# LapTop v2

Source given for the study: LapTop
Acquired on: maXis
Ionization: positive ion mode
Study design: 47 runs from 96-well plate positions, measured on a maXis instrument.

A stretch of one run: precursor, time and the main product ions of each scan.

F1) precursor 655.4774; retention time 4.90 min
131.1172 35
133.1355 25
148.8964 20
168.1675 20
175.1148 30
195.1456 25
207.8375 19
211.1429 41
227.1789 38
265.1914 25
267.1886 26
289.2474 34
323.2883 24
343.3065 20
361.2142 22
423.3363 28
437.3188 42
449.3318 29
455.3286 23
455.3561 23
466.3676 28
467.3388 48
468.3293 23
609.4867 25
637.4767 27
652.5529 43
653.0873 21
653.5026 100

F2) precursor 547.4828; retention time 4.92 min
97.1277 10
107.1099 8
125.1273 10
153.1269 7
167.1066 10
171.1430 25
172.1459 8
195.1448 8
205.1722 11
223.2060 10
227.1789 14
245.1953 15
261.2092 7
291.2226 8
359.3277 10
369.3143 20
370.3266 9
379.2750 7
387.3311 28
388.3349 10
430.3608 8
487.4311 7
489.4140 7
507.9792 7
529.4612 11
545.3846 8
545.4722 36
547.4879 100

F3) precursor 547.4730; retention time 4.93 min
97.1285 28
105.1021 19
107.1191 27
108.1222 21
123.1261 24
125.1340 50
145.1454 25
151.0744 18
153.1348 45
171.1524 83
179.1540 21
193.1799 40
217.2125 22
227.1927 32
245.2102 40
278.2334 19
333.2610 17
333.2979 18
359.3469 22
369.3326 39
375.3589 26
387.3496 50
388.3592 32
391.3323 18
429.3926 28
447.4048 18
511.5067 27
545.5015 100

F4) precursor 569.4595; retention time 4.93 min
105.0982 36
123.1170 26
125.1306 27
152.1616 22
153.1420 33
171.1496 39
180.9065 22
183.1461 23
186.1139 24
191.1543 32
193.1849 31
206.1176 25
214.1924 24
227.1952 35
233.2490 32
297.2762 26
319.2323 25
323.2710 31
337.1934 27
337.2884 37
359.3498 46
367.3608 25
381.3396 78
409.3387 58
410.3495 31
412.3613 34
567.4515 40
567.5105 100

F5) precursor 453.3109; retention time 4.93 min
67.0159 54
77.8965 77
99.0149 59
107.1195 61
109.0970 54
109.1378 68
111.1100 61
115.0881 57
125.0467 64
125.1314 100
129.1021 52
151.1502 57
171.1111 53
176.0948 52
182.1658 70
185.1736 52
200.1767 60
215.2298 64
227.1152 61
231.2034 94
255.2864 53
282.7150 59
318.2514 54
324.3112 59
335.2887 82
351.1423 53
416.3852 52
451.4065 58

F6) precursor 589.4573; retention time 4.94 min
97.1304 19
107.1146 10
109.1295 9
111.1140 22
125.1328 51
139.1181 15
153.1373 27
157.1311 15
171.1526 51
213.1756 48
214.1777 8
227.1941 100
228.1978 25
245.2064 16
365.3020 11
383.3195 45
384.3224 16
397.3364 19
401.3357 38
402.3379 6
415.3541 17
416.3647 8
421.3762 6
553.4615 10
554.4647 7
571.4833 9
587.4972 9
587.5305 7

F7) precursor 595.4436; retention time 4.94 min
107.1167 39
109.1368 41
131.1230 36
135.1595 41
137.0993 52
165.1828 52
171.1521 42
193.1825 37
208.1612 40
209.1758 36
211.1525 44
239.0186 34
249.2204 54
251.2056 41
297.2214 40
333.2894 56
351.2749 34
351.3175 82
365.3113 46
375.3210 37
407.3639 42
408.3609 33
409.3288 44
421.3534 34
425.3444 44
477.3782 34
592.4976 39
593.5060 100

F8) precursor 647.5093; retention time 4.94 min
107.1152 41
109.1325 34
123.1173 28
125.1318 58
133.1393 42
147.1561 30
171.1537 41
213.1777 27
227.1943 60
239.2032 34
245.2091 32
334.3002 42
335.2768 32
383.3690 31
397.3314 38
405.3432 28
415.3541 43
423.3545 52
439.3764 29
441.3763 36
457.3770 33
471.3973 38
491.4242 32
505.4814 35
576.5182 33
629.5222 30
644.5508 28
645.5886 100

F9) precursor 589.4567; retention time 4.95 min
97.1297 9
107.1156 18
111.1146 8
125.1307 39
135.1193 8
139.1151 17
153.1353 18
157.1278 35
171.1481 54
189.1649 7
213.1723 45
214.1741 14
227.1921 100
228.1974 14
231.1848 11
365.3025 7
377.3029 9
383.3148 39
384.3135 12
397.3312 24
398.3409 10
401.3297 33
402.3353 13
415.3465 13
435.3537 9
553.4496 18
554.4559 10
571.4687 16

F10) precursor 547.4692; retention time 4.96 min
97.1257 16
105.0983 13
110.1359 14
139.1524 11
147.1216 20
151.1196 10
191.1580 12
193.1740 16
233.1761 11
251.1974 15
289.2614 13
291.2727 10
294.2981 11
345.3246 11
363.3191 10
371.3425 10
387.3450 18
429.3833 12
431.4015 18
447.3980 15
449.3745 14
449.4194 11
461.4404 12
489.4647 11
490.4577 13
529.4988 27
531.5206 11
545.4944 100

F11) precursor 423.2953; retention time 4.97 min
80.9925 5
95.1090 5
97.0838 4
107.1079 5
109.0882 5
123.1192 4
130.0977 5
133.1404 4
147.0717 4
151.1635 5
159.0436 5
161.1673 4
163.1145 6
166.1695 4
173.0759 4
175.1147 4
201.0322 4
227.1764 4
246.8361 5
257.2158 4
291.2676 5
344.3525 4
347.1406 4
354.6916 5
369.6892 5
403.8586 4
421.3439 12
423.2904 100

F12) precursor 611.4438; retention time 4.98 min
105.0919 22
131.1113 19
137.1288 16
149.1262 17
161.1614 18
197.1188 15
198.1246 14
209.1612 16
211.1457 27
225.1733 14
239.1147 17
249.1649 14
267.2220 16
277.1955 23
285.2649 18
323.2484 17
335.2811 17
349.2706 15
419.3342 15
423.2931 22
424.2929 15
437.3095 26
451.3589 16
453.3573 23
608.4741 16
609.0150 17
609.4609 17
611.4502 100
